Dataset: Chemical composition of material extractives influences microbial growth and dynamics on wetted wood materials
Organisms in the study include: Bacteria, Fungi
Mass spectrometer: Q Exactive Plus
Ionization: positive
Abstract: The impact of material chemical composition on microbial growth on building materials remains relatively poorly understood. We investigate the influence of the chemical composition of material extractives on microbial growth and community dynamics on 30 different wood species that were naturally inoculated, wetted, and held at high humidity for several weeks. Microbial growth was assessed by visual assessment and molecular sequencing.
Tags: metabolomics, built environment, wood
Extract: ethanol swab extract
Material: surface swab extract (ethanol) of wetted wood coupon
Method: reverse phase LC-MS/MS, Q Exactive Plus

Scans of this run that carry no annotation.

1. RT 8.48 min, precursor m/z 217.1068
69.0700 10
83.0491 23
89.0594 4
101.0598 11
111.0440 50
111.1164 5
155.0701 100
156.0732 6
173.0807 76
174.0842 5
199.0959 7
217.1067 52

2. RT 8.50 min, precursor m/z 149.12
59.0493 57
73.0647 100
87.0439 4
89.9398 8
96.0331 11
104.0085 9
105.0330 8
121.0283 37
122.0191 5
130.9662 12
132.0036 21

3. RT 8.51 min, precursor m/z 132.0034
70.0124 8
72.9370 52
73.0647 15
75.0260 19
78.9989 33
79.9965 17
83.9966 11
87.0437 10
88.0040 56
89.0019 25
98.9611 9
105.0698 7
113.9635 41
115.9639 100
117.9592 49

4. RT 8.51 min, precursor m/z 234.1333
83.0489 7
100.1118 8
101.0594 6
111.0442 23
155.0701 40
173.0806 53
189.0212 10
199.0964 8
217.1067 100
218.1107 7

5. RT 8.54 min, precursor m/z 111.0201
56.9650 71
61.0075 77
68.9933 4
69.0698 9
70.0126 100
72.9370 19
77.0201 4
77.9987 25
78.9989 41
79.0178 28
79.9963 10
83.9967 5
87.0038 14
88.0042 54
89.0019 25
90.9474 4
93.0696 5
98.9610 11

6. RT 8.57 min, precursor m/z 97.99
56.0497 27
56.9650 100
68.9934 14
71.0490 16
71.9401 9
72.9371 96
77.9984 37
79.0538 12
81.0697 52
82.9963 17
87.0038 34
90.9473 38

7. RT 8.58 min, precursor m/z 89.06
56.9649 26
61.0284 28
70.0649 85
72.0441 100
72.0807 36
89.0596 24

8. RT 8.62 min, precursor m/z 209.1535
59.0494 16
84.9596 100
125.9863 16
151.1118 5

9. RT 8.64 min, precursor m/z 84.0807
79.1067 37
80.0655 38
84.0807 100

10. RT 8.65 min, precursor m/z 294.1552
115.0388 26
129.0182 17
157.0494 100
158.0531 9
213.0437 4

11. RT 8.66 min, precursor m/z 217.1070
69.0698 8
83.0490 23
89.0592 5
101.0597 10
111.0439 47
128.9503 5
155.0700 100
156.0734 6
173.0806 74
174.0836 4
199.0963 8
217.1064 58

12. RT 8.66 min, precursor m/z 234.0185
83.0489 6
100.1119 6
101.0596 6
111.0439 27
155.0699 37
173.0807 56
199.0958 6
217.1066 100

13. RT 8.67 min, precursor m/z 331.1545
71.0017 5
91.0542 100
98.9842 63
107.0484 7
137.0597 46
149.0228 41
149.0600 55
151.0750 36
163.0754 10
181.0501 12
227.1068 12
255.0997 12
271.0588 7

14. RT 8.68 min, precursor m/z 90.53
56.9650 100
61.0072 5
65.0386 14
70.0125 5
72.0807 24

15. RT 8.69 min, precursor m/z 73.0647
52.5298 11
56.0499 13
73.0646 100

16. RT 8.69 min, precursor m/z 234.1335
83.0490 7
100.1118 9
101.0595 7
111.0439 28
155.0701 42
173.0806 60
189.0202 12
199.0963 10
217.1067 100
218.1109 8

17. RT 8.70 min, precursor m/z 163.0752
55.0543 26
57.0701 40
59.0492 5
73.0283 5
73.0648 5
75.0258 6
80.0474 6
82.0136 11
84.9595 28
89.0596 56
101.9647 5
103.0543 6
105.0335 100
107.0488 7
107.0697 6
121.0644 24
121.9574 7
122.9620 5
135.0435 5
135.0807 6
145.0644 46
163.0750 91

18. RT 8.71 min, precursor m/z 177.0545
55.9346 5
96.9609 17
114.9714 5
117.9346 9
128.9505 17
135.9453 5
149.0231 100
150.0265 6

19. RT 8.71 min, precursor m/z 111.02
56.9649 78
61.0074 85
68.9933 4
69.0697 13
70.0125 100
72.9371 20
74.9374 4
77.9988 15
78.9987 44
79.0177 33
79.9965 15
83.9964 4
87.0039 25
88.0040 53
89.0019 18
90.9472 5
93.0697 8
95.0118 8
98.9610 12

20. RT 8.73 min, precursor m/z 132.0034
70.0125 7
72.9370 25
73.0647 13
75.0261 16
78.9988 44
79.9966 18
83.9966 8
87.0440 10
88.0041 49
89.0018 30
95.0120 7
98.9610 10
113.9635 26
115.9639 100
117.9593 53

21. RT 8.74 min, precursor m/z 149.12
59.0494 50
65.0385 5
73.0648 100
74.0679 5
82.0174 4
87.0276 5
89.9397 5
96.0331 9
104.0086 6
105.0323 6
121.0283 32
122.0190 4
130.9665 8
132.0035 19

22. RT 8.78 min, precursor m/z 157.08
55.0544 5
56.9650 25
69.0699 20
74.9375 33
78.9967 12
81.0696 5
93.0697 10
95.0854 8
97.0648 9
97.9532 4
97.9912 4
102.0910 9
106.9919 16
111.0805 9
111.9684 4
115.9639 100
121.1005 4
139.1113 5
157.0833 97

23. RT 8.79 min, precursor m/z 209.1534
59.0493 21
84.9596 100
125.9862 21

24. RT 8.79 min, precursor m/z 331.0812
63.9470 6
91.0540 100
92.0575 7
98.9840 70
114.0909 7
137.0596 36
149.0235 77
149.0595 43
150.0259 7
151.0757 16
181.8332 7
190.0345 8
223.2393 7
253.0848 9
285.0760 8
331.0817 41

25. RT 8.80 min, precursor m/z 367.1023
88.0756 22
125.0598 4
137.0603 5
151.0390 100
153.0547 18
161.0598 7
167.0331 5
189.0547 8
205.0500 6
243.0644 5
271.0611 7
285.0756 8
299.0551 9
313.0670 6

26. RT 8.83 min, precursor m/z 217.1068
55.0544 4
69.0699 8
83.0491 24
89.0594 5
101.0596 11
111.0439 46
111.1163 5
155.0701 100
156.0736 5
173.0807 84
199.0958 9
217.1066 57

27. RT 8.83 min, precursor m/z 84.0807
56.0496 26
70.9119 21
84.0805 100

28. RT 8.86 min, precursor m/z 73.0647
55.0543 23
56.1858 10
73.0648 100

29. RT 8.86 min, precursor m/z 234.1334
83.0490 7
100.1121 8
101.0596 6
111.0439 23
155.0702 42
173.0807 65
189.0199 9
199.0964 7
217.1069 100
218.1109 8

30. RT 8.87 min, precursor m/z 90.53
56.9650 100
65.0385 11
70.0124 11
72.0807 27
